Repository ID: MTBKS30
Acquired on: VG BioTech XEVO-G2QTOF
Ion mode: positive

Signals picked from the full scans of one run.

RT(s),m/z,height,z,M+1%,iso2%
656,378.335,3.0e2,-,-,-
656,171.148,6.3e2,-,-,-
656,85.075,6.0e2,-,-,-
656,459.316,4.6e2,-,-,-
656,109.102,3.3e2,-,-,-
656,297.242,7.8e2,-,-,-
656,509.395,3.1e2,-,-,-
656,279.234,4.9e2,-,-,-
656,235.203,3.8e2,-,-,-
656,333.300,4.4e2,-,-,-
656,411.216,3.1e2,-,-,-
656,112.018,5.4e2,-,-,-
656,338.340,4.0e2,-,-,-
656,263.235,3.6e2,-,-,-
656,591.387,3.6e2,-,-,-
656,526.432,4.7e2,-,-,-
656,187.127,3.2e2,-,-,-
656,373.256,2.9e2,-,-,-
656,295.221,2.9e2,-,-,-
657,635.425,3.2e2,-,-,-
657,617.410,3.2e2,-,-,-
657,124.086,3.8e2,-,-,-
657,570.455,3.3e2,1,59,-
657,291.194,2.9e2,-,-,-
657,503.326,3.8e2,-,-,-
657,614.482,3.0e2,-,-,-
657,153.137,4.5e2,-,-,-
657,223.990,3.7e2,-,-,-
657,200.127,2.9e2,-,-,-
657,482.405,4.5e2,-,-,-
657,235.136,3.9e2,-,-,-
657,225.169,3.0e2,-,-,-
657,503.336,4.2e2,1,47,-
657,282.251,3.1e2,-,-,-
657,421.357,3.6e2,-,-,-
657,223.985,3.0e2,-,-,-
658,181.123,4.7e2,-,-,-
658,297.237,4.2e2,-,-,-
658,251.182,3.1e2,-,-,-
658,465.370,3.1e2,-,-,-
658,422.385,3.9e2,-,-,-
658,338.341,3.9e2,-,-,-
658,547.361,3.7e2,-,-,-
658,171.150,6.3e2,-,-,-
658,223.987,3.5e2,-,-,-
658,109.100,3.4e2,-,-,-
658,421.351,4.7e2,-,-,-
658,153.136,4.0e2,-,-,-
658,240.155,3.3e2,-,-,-
658,146.980,5.5e2,-,-,-
659,438.374,3.3e2,-,-,-
659,235.134,4.2e2,-,-,-
659,338.331,4.3e2,-,-,-
659,263.237,3.0e2,-,-,-
659,240.158,2.9e2,-,-,-
659,338.345,5.3e2,-,-,-
659,421.343,3.3e2,-,-,-
659,293.217,2.9e2,-,-,-
659,268.274,7.4e2,-,-,-
659,143.126,3.4e2,-,-,-
659,459.315,6.4e2,1,20,-
659,255.233,4.1e2,-,-,-
659,265.253,4.0e2,-,-,-
659,100.075,4.0e2,-,-,-
659,549.172,3.8e2,-,-,-
660,377.328,8.0e2,-,-,-
660,179.067,4.0e2,-,-,-
660,459.307,3.8e2,-,-,-
660,295.226,4.5e2,-,-,-
660,279.159,3.4e2,-,-,-
660,187.124,3.3e2,-,-,-
660,109.101,3.1e2,-,-,-
660,235.181,3.6e2,-,-,-
660,297.242,4.6e2,1,31,-
660,297.246,4.8e2,-,-,-
660,184.132,4.5e2,-,-,-
660,153.138,4.3e2,-,-,-
660,268.083,3.9e2,-,-,-
660,293.215,3.4e2,-,-,-
661,377.322,4.8e2,-,-,-
661,282.252,4.0e2,-,-,-
661,526.433,2.9e2,-,-,-
661,295.223,4.2e2,-,-,-
661,225.168,3.5e2,-,-,-
661,207.157,4.1e2,-,-,-
661,309.220,3.9e2,-,-,-
661,268.270,5.3e2,-,-,-
661,240.160,4.6e2,-,-,-
661,100.073,3.1e2,-,-,-
661,112.020,3.5e2,-,-,-
661,282.246,4.1e2,-,-,-
661,236.141,3.7e2,-,-,-
662,136.022,3.6e2,-,-,-
662,202.179,3.7e2,-,-,-
662,255.232,5.3e2,-,-,-
662,184.132,5.1e2,-,-,-
662,356.344,4.5e2,-,-,-
662,236.146,3.7e2,-,-,-
662,142.095,3.1e2,-,-,-
662,438.383,3.0e2,-,-,-
662,391.287,2.9e2,-,-,-
662,251.191,3.2e2,-,-,-
662,200.130,3.3e2,-,-,-
662,187.127,2.9e2,-,-,-
663,563.194,3.2e2,-,-,-
663,315.256,4.6e2,-,-,-
663,185.116,3.4e2,-,-,-
663,391.280,2.9e2,-,-,-
663,459.313,4.0e2,-,-,-
663,268.081,3.2e2,-,-,-
663,279.233,5.7e2,-,-,-
663,255.229,3.7e2,-,-,-
663,609.296,2.9e2,-,-,-
663,240.157,5.4e2,-,-,-
663,611.316,3.6e2,-,-,-
663,187.125,3.3e2,-,-,-
664,315.250,4.4e2,-,-,-
664,354.409,3.1e2,-,-,-
664,295.226,4.4e2,-,-,-
664,285.221,4.3e2,-,-,-
664,268.084,3.8e2,-,-,-
664,189.961,3.0e2,-,-,-
664,297.242,5.4e2,-,-,-
664,271.284,3.8e2,-,-,-
664,255.234,4.1e2,-,-,-
664,279.228,5.5e2,-,-,-
664,285.226,4.9e2,-,-,-
664,293.206,3.8e2,-,-,-
664,236.148,3.3e2,-,-,-
664,271.281,5.3e2,-,-,-
664,225.167,5.0e2,-,-,-
664,236.141,4.6e2,-,-,-
664,611.319,3.0e2,-,-,-
664,143.126,4.2e2,-,-,-
664,279.093,3.7e2,-,-,-
665,207.158,3.5e2,-,-,-
665,279.232,6.0e2,-,-,-
665,187.124,4.0e2,-,-,-
665,254.154,3.6e2,-,-,-
665,200.161,3.2e2,-,-,-
666,124.084,5.0e2,-,-,-
666,153.140,3.4e2,-,-,-
666,207.161,3.3e2,-,-,-
666,293.211,3.3e2,-,-,-
666,143.123,4.3e2,-,-,-
666,623.276,3.3e2,-,-,-
666,202.181,3.6e2,-,-,-
666,339.341,3.1e2,-,-,-
666,295.225,4.7e2,-,-,-
666,281.249,7.9e2,-,-,-
666,284.292,4.6e2,-,-,-
667,225.167,6.1e2,-,-,-
667,611.335,3.4e2,1,61,-
667,377.227,3.4e2,-,-,-
667,247.243,5.2e2,-,-,-
667,149.021,5.1e2,-,-,-
667,266.250,3.0e2,-,-,-
667,130.157,2.9e2,-,-,-
667,202.181,4.4e2,-,-,-
667,142.098,4.4e2,-,-,-
667,236.148,3.2e2,-,-,-
668,207.158,4.7e2,-,-,-
668,191.960,3.0e2,-,-,-
668,187.127,3.3e2,-,-,-
668,149.024,4.5e2,-,-,-
668,100.075,4.5e2,-,-,-
668,297.247,4.2e2,-,-,-
668,620.278,4.0e2,-,-,-
668,149.021,3.5e2,-,-,-
668,254.154,3.3e2,-,-,-
668,279.234,3.3e2,-,-,-
668,189.961,3.2e2,-,-,-
668,170.095,3.7e2,-,-,-
668,621.285,7.4e2,-,-,-
668,265.255,6.9e2,1,28,-
669,124.087,6.9e2,-,-,-
669,236.144,5.2e2,-,-,-
669,225.170,4.2e2,-,-,-
669,621.271,7.4e2,-,-,-
669,295.230,3.8e2,-,-,-
669,143.124,5.0e2,-,-,-
669,235.180,4.1e2,-,-,-
669,187.121,3.0e2,-,-,-
669,354.410,2.9e2,-,-,-
669,268.084,3.2e2,-,-,-
669,338.342,6.6e2,-,-,-
669,171.146,7.2e2,-,-,-
669,338.330,3.5e2,-,-,-
669,297.235,3.1e2,-,-,-
670,281.251,5.8e2,-,-,-
670,621.283,4.9e2,1,46,-
670,240.160,7.7e2,-,-,-
670,130.157,4.6e2,-,-,-
670,308.294,3.2e2,-,-,-
670,104.107,6.7e2,-,-,-
670,267.270,5.3e2,1,23,-
670,338.349,4.3e2,-,-,-
670,187.125,4.0e2,-,-,-
670,225.163,3.6e2,-,-,-
670,100.079,3.2e2,-,-,-
670,225.169,4.1e2,-,-,-
670,124.084,4.6e2,-,-,-
670,254.154,4.5e2,-,-,-
670,191.959,3.0e2,-,-,-
670,281.247,5.8e2,-,-,-
670,143.130,3.6e2,-,-,-
670,279.237,4.4e2,-,-,-
671,592.274,6.3e2,-,-,-
671,265.248,3.3e2,-,-,-
671,207.157,4.2e2,-,-,-
671,170.092,2.9e2,-,-,-
671,283.284,5.3e2,-,-,-
671,202.179,4.4e2,-,-,-
671,338.349,4.3e2,-,-,-
671,226.182,3.4e2,-,-,-
671,592.284,3.9e2,-,-,-
672,225.165,5.1e2,-,-,-
672,158.116,3.0e2,-,-,-
672,130.159,4.9e2,-,-,-
672,338.341,5.0e2,-,-,-
672,245.116,3.0e2,-,-,-
672,592.267,7.0e2,-,-,-
672,143.125,6.7e2,-,-,-
672,142.096,3.7e2,-,-,-
672,279.234,3.6e2,-,-,-
673,184.131,7.1e2,-,-,-
673,153.138,6.5e2,-,-,-
673,501.113,3.3e2,-,-,-
673,235.176,3.2e2,-,-,-
673,187.127,4.2e2,-,-,-
673,200.127,4.4e2,-,-,-
673,338.350,4.3e2,-,-,-
673,130.159,3.8e2,-,-,-
673,338.337,5.9e2,-,-,-
674,225.165,4.0e2,-,-,-
674,245.110,3.2e2,-,-,-
674,354.408,3.1e2,-,-,-
674,240.159,8.1e2,-,-,-
674,499.101,4.0e2,-,-,-
674,254.151,3.9e2,-,-,-
674,207.160,4.7e2,-,-,-
674,143.128,4.9e2,-,-,-
674,170.096,3.2e2,-,-,-
674,202.185,3.4e2,-,-,-
674,136.020,3.1e2,-,-,-
674,153.140,6.2e2,-,-,-
674,100.074,3.5e2,-,-,-
675,254.154,3.6e2,-,-,-
675,225.173,3.1e2,-,-,-
675,295.223,2.9e2,-,-,-
675,187.125,3.2e2,-,-,-
675,153.137,6.0e2,-,-,-
675,200.124,3.6e2,-,-,-
675,338.331,3.3e2,-,-,-
675,279.230,4.0e2,-,-,-
675,279.097,3.8e2,-,-,-
675,283.260,3.2e2,-,-,-
675,153.132,2.9e2,-,-,-
675,184.134,6.4e2,-,-,-
675,235.183,4.2e2,-,-,-
676,124.090,4.0e2,-,-,-
676,384.347,6.1e2,-,-,-
676,240.163,4.8e2,-,-,-
676,422.311,3.7e2,-,-,-
676,281.246,3.6e2,-,-,-
676,170.096,3.3e2,-,-,-
676,240.157,5.3e2,-,-,-
676,100.075,3.4e2,-,-,-
677,153.142,3.8e2,-,-,-
677,236.145,4.6e2,-,-,-
677,271.282,4.2e2,-,-,-
677,149.023,3.3e2,-,-,-
677,184.132,7.4e2,-,-,-
677,236.960,3.0e2,-,-,-
677,104.107,7.6e2,-,-,-
677,200.123,3.3e2,-,-,-
677,171.154,5.5e2,-,-,-
677,200.128,4.5e2,-,-,-
677,271.274,3.9e2,-,-,-
677,112.018,3.0e2,-,-,-
677,225.163,3.4e2,-,-,-
678,158.117,3.0e2,-,-,-
678,240.167,2.9e2,-,-,-
678,339.353,7.8e2,-,-,-
678,171.152,4.4e2,-,-,-
678,281.243,3.2e2,-,-,-
678,236.141,3.6e2,-,-,-
678,240.157,5.4e2,-,-,-
679,200.130,4.8e2,-,-,-
679,422.299,6.5e2,-,-,-
679,236.140,5.2e2,-,-,-
679,245.109,3.2e2,-,-,-
679,187.127,3.8e2,-,-,-
679,142.098,3.4e2,-,-,-
679,391.280,3.2e2,-,-,-
679,271.269,3.1e2,-,-,-
679,234.961,2.9e2,-,-,-
679,254.153,4.1e2,-,-,-
680,422.307,7.8e2,-,-,-
680,245.114,4.7e2,-,-,-
680,354.407,3.2e2,-,-,-
680,289.134,3.1e2,-,-,-
680,235.179,3.0e2,-,-,-
680,200.126,6.3e2,-,-,-
680,236.143,5.4e2,-,-,-
680,422.302,5.7e2,-,-,-
680,234.965,3.2e2,-,-,-
681,100.076,3.2e2,-,-,-
681,207.155,3.2e2,-,-,-
681,289.142,3.1e2,-,-,-
681,236.149,5.5e2,-,-,-
681,184.132,7.4e2,-,-,-
681,240.159,7.1e2,-,-,-
681,200.131,6.2e2,-,-,-
681,225.166,4.3e2,-,-,-
681,202.181,4.8e2,-,-,-
682,279.233,4.3e2,-,-,-
682,171.149,7.4e2,-,-,-
682,289.140,4.3e2,-,-,-
682,335.201,3.2e2,-,-,-
682,130.159,5.1e2,-,-,-
682,207.162,3.0e2,-,-,-
682,200.133,5.3e2,-,-,-
682,236.960,3.3e2,-,-,-
683,339.340,3.4e2,-,-,-
683,143.126,7.6e2,-,-,-
683,158.117,3.4e2,-,-,-
683,289.144,4.0e2,-,-,-
683,384.343,3.3e2,-,-,-
683,100.076,3.6e2,-,-,-
683,153.139,6.9e2,-,-,-
683,236.965,3.0e2,-,-,-
683,240.163,4.3e2,-,-,-
683,142.098,3.4e2,-,-,-
683,234.964,3.4e2,-,-,-
684,645.253,3.7e2,-,-,-
684,289.142,4.5e2,-,-,-
684,338.356,6.4e2,-,-,-
684,525.229,3.1e2,-,-,-
684,339.343,4.4e2,-,-,-
684,235.181,2.9e2,-,-,-
684,251.186,3.1e2,-,-,-
684,143.124,7.6e2,-,-,-
684,609.306,7.4e2,-,-,-
684,236.140,4.5e2,-,-,-
684,254.157,3.1e2,-,-,-
685,422.301,3.1e2,-,-,-
685,130.156,4.8e2,-,-,-
685,645.269,3.3e2,-,-,-
687,184.132,6.2e2,1,15,-
687,240.156,4.4e2,-,-,-
687,200.127,6.3e2,-,-,-
687,367.185,3.4e2,-,-,-
687,349.185,3.3e2,-,-,-
687,236.961,2.9e2,-,-,-
687,235.183,2.9e2,-,-,-
687,251.186,2.9e2,-,-,-
687,245.112,5.2e2,-,-,-
688,349.172,3.3e2,-,-,-
688,184.984,3.0e2,-,-,-
688,282.299,3.5e2,-,-,-
688,207.158,3.4e2,-,-,-
688,285.292,4.2e2,-,-,-
688,254.159,3.0e2,-,-,-
688,143.126,7.2e2,-,-,-
688,429.247,4.3e2,-,-,-
688,254.149,3.9e2,-,-,-
688,335.203,3.5e2,-,-,-
688,608.280,3.4e2,-,-,-
688,367.190,3.0e2,-,-,-
688,207.162,3.4e2,-,-,-
688,187.130,2.9e2,-,-,-
689,236.143,6.1e2,-,-,-
689,289.146,3.4e2,-,-,-
689,311.313,7.9e2,-,-,-
689,282.298,7.4e2,-,-,-
689,200.129,5.9e2,-,-,-
689,285.300,5.5e2,-,-,-
689,430.245,4.1e2,-,-,-
689,142.099,3.3e2,-,-,-
689,525.224,3.0e2,-,-,-
689,167.034,7.2e2,-,-,-
689,279.165,4.1e2,-,-,-
689,853.566,3.3e2,-,-,-
689,430.255,3.1e2,-,-,-
690,279.154,5.1e2,-,-,-
690,200.132,6.6e2,-,-,-
690,431.238,3.2e2,-,-,-
690,284.286,7.7e2,-,-,-
690,200.125,4.9e2,-,-,-
690,236.137,3.1e2,-,-,-
690,607.301,4.2e2,-,-,-
690,234.962,2.9e2,-,-,-
690,279.159,6.4e2,-,-,-
690,236.149,3.1e2,-,-,-
690,941.618,5.7e2,-,-,-
690,430.232,3.7e2,-,-,-
690,354.410,3.6e2,-,-,-
690,985.650,3.3e2,1,66,-
690,523.845,3.1e2,-,-,-
